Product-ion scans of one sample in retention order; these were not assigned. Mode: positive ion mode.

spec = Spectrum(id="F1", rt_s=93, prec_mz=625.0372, mz=[477.989, 540.005, 622.029, 623.032], int=[4, 12, 100, 18])

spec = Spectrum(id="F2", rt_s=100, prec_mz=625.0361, mz=[477.990, 540.005, 622.029, 623.032], int=[4, 11, 100, 18])

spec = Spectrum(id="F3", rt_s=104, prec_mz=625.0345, mz=[477.990, 540.006, 622.028, 623.031], int=[4, 11, 100, 17])

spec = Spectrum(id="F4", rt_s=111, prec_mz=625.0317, mz=[477.988, 540.006, 622.029, 623.032], int=[4, 11, 100, 17])

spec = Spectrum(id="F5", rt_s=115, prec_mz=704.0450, mz=[602.022, 644.012, 645.009], int=[14, 100, 17])

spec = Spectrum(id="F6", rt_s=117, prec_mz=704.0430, mz=[602.023, 622.030, 644.009, 645.017], int=[13, 5, 100, 14])

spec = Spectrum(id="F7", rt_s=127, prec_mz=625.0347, mz=[540.006, 558.016, 622.028, 623.032], int=[11, 4, 100, 17])

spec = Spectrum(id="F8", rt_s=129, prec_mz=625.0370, mz=[540.005, 622.029, 623.031], int=[11, 100, 18])

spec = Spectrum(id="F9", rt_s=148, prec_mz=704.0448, mz=[582.001, 602.024, 644.010, 645.016], int=[4, 22, 100, 19])

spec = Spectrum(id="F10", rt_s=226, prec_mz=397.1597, mz=[361.185, 362.190, 397.160], int=[8, 1, 100])

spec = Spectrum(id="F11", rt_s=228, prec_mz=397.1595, mz=[115.959, 361.184, 397.161], int=[3, 7, 100])

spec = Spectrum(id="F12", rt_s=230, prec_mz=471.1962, mz=[108.045, 134.063, 156.010, 156.076, 254.104, 259.114, 285.134, 286.087, 311.080, 318.064, 353.090, 435.219, 436.223, 471.196], int=[1, 1, 1, 3, 1, 1, 1, 1, 1, 1, 2, 9, 4, 100])

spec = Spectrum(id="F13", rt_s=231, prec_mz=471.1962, mz=[108.043, 156.010, 156.075, 218.025, 254.107, 259.117, 311.081, 354.093, 435.225, 436.219, 471.196], int=[2, 3, 4, 2, 1, 1, 2, 2, 9, 3, 100])

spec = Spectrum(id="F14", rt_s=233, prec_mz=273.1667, mz=[174.097, 186.925, 271.153, 273.166], int=[3, 4, 11, 100])

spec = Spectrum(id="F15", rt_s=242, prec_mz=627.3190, mz=[477.994, 541.007, 542.019, 624.035, 625.035, 627.318], int=[6, 8, 6, 100, 13, 32])

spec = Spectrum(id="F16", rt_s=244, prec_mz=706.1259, mz=[155.078, 169.134, 173.128, 197.130, 201.122, 274.090, 300.189, 420.231, 567.991, 644.011, 645.006, 655.372, 695.379, 703.892, 704.383], int=[6, 12, 12, 10, 12, 6, 6, 5, 6, 100, 13, 6, 9, 20, 9])

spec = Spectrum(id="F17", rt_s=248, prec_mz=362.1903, mz=[252.145, 253.155, 267.172, 333.202, 362.192], int=[31, 31, 46, 37, 100])

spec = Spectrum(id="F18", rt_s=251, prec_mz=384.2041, mz=[133.086, 140.068, 295.193, 331.211, 382.228, 384.204], int=[11, 9, 10, 13, 9, 100])

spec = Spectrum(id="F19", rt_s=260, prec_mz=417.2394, mz=[89.061, 205.129, 233.078, 234.078, 235.140], int=[6, 10, 100, 16, 9])

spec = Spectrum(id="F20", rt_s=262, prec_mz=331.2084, mz=[174.091, 210.091, 227.082, 227.118, 238.086, 240.090, 241.092, 242.102, 255.112, 256.115, 283.109, 301.116, 329.191, 331.208], int=[2, 5, 4, 16, 2, 4, 2, 2, 52, 6, 4, 4, 3, 100])

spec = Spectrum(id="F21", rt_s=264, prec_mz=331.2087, mz=[136.924, 170.096, 176.892, 187.091, 188.070, 198.085, 199.091, 199.123, 200.105, 210.088, 211.080, 212.092, 213.101, 226.078, 227.082, 227.116, 238.090, 239.084, 240.089, 241.097, 242.105, 255.111, 256.115, 266.079, 268.095, 283.103, 329.191, 331.208], int=[1, 1, 1, 1, 1, 1, 1, 3, 1, 2, 2, 1, 4, 1, 2, 5, 1, 2, 5, 6, 1, 20, 3, 1, 2, 3, 6, 100])

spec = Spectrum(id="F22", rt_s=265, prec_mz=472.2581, mz=[120.080, 133.086, 142.938, 214.918, 240.112, 469.175, 469.252, 472.256], int=[3, 4, 4, 2, 2, 2, 5, 100])

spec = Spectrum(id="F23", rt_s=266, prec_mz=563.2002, mz=[389.230, 458.992, 491.241, 527.223, 529.223, 563.200], int=[5, 2, 3, 11, 2, 100])

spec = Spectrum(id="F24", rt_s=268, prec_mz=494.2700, mz=[142.937, 164.917, 273.118, 332.223, 455.181, 457.156, 491.160, 491.263, 492.163, 492.309, 494.269], int=[4, 6, 4, 8, 4, 3, 40, 5, 28, 4, 100])

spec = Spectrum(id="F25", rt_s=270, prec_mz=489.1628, mz=[367.056, 385.047, 393.143, 453.188, 489.163], int=[5, 5, 4, 5, 100])

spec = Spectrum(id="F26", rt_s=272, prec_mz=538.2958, mz=[89.059, 144.075, 175.086, 535.277, 535.789, 536.283, 538.296], int=[2, 1, 2, 1, 2, 1, 100])

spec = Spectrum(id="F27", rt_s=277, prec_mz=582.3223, mz=[133.083, 135.001, 582.322], int=[2, 3, 100])

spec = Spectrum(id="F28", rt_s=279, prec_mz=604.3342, mz=[133.087, 144.074, 164.922, 351.240, 601.317, 601.837, 604.334], int=[3, 2, 3, 2, 4, 3, 100])

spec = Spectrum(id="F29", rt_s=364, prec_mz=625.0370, mz=[477.990, 540.006, 558.016, 622.029, 623.032], int=[5, 11, 4, 100, 18])

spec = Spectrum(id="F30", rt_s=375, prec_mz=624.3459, mz=[477.989, 540.006, 558.016, 622.029], int=[5, 12, 4, 100])

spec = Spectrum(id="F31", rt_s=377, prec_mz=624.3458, mz=[477.989, 540.006, 622.028], int=[5, 13, 100])

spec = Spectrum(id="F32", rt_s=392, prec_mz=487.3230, mz=[80.948, 311.125, 445.273, 446.270, 487.323], int=[8, 6, 10, 4, 100])

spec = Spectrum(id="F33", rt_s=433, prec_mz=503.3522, mz=[289.175, 293.204, 467.296, 501.303, 503.355], int=[3, 2, 8, 2, 100])

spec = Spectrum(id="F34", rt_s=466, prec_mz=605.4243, mz=[303.084, 345.235, 605.424], int=[3, 5, 100])

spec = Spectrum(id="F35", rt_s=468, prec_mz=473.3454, mz=[140.034, 473.344], int=[3, 100])

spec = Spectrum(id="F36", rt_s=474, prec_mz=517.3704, mz=[187.148, 343.216, 345.255, 369.283, 483.311, 514.366, 517.370], int=[8, 13, 6, 7, 5, 6, 100])

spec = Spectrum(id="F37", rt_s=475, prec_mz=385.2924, mz=[97.065, 109.065, 109.100, 153.052, 181.048, 297.277, 337.200, 355.209, 385.292], int=[3, 6, 3, 4, 18, 6, 3, 3, 100])

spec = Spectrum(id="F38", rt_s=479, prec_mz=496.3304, mz=[153.126, 343.223, 344.228, 382.162, 433.262, 493.275, 494.283, 496.329], int=[6, 4, 4, 5, 8, 5, 6, 100])

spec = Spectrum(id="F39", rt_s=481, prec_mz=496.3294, mz=[161.057, 325.195, 381.143, 493.274, 494.273, 496.330], int=[5, 5, 7, 16, 6, 100])

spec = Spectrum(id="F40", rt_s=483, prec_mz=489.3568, mz=[95.084, 109.101, 111.079, 155.085, 427.210, 471.351, 487.354, 489.351], int=[5, 4, 4, 5, 4, 5, 100, 19])

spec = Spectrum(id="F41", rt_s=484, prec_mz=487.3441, mz=[95.086, 109.099, 145.099, 276.201, 279.234, 413.347, 449.289, 471.344, 485.323, 487.349], int=[5, 7, 7, 6, 8, 6, 5, 5, 41, 100])

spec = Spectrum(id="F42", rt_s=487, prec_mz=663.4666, mz=[311.294, 343.218, 344.227, 661.340, 663.465], int=[11, 4, 2, 2, 100])

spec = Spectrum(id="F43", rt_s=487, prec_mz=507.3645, mz=[227.127, 339.251, 340.253, 505.348, 507.365], int=[4, 100, 22, 11, 35])

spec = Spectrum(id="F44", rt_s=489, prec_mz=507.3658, mz=[227.124, 339.251, 340.252, 505.353, 507.364], int=[15, 100, 18, 9, 13])

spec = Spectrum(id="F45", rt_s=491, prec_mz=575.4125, mz=[256.820, 335.223, 353.230, 354.234, 573.373, 575.413], int=[3, 3, 10, 3, 6, 100])

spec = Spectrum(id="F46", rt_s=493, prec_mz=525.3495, mz=[343.223, 361.232, 389.256, 479.303, 523.286, 525.349], int=[3, 2, 2, 2, 2, 100])

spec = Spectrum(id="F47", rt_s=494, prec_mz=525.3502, mz=[273.185, 469.323, 487.343, 522.596, 525.350], int=[2, 8, 5, 5, 100])

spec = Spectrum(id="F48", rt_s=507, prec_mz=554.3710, mz=[198.864, 329.164, 389.250, 459.247, 510.276, 519.302, 551.637, 554.371], int=[2, 2, 3, 2, 2, 3, 9, 100])

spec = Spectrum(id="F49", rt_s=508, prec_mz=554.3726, mz=[309.142, 505.336, 515.325, 519.306, 519.409, 551.337, 551.636, 554.372], int=[1, 2, 1, 2, 1, 1, 5, 100])

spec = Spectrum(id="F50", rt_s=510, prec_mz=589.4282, mz=[133.064, 140.903, 225.043, 353.262, 487.306, 491.303, 533.321, 554.360, 558.018, 587.547, 589.430], int=[2, 3, 2, 2, 2, 2, 2, 3, 2, 11, 100])

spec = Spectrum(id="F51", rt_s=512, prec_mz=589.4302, mz=[519.264, 531.302, 551.328, 553.349, 554.371, 555.362, 558.011, 587.547, 589.431], int=[5, 4, 6, 10, 6, 6, 7, 23, 100])

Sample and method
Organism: Homo sapiens
MS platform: maXis
Preparation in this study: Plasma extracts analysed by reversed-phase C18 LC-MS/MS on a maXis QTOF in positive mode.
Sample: material: blood plasma; method: C18 reversed phase, positive mode, maXis QTOF
Study: ONR - Human-Plasma - QTOF
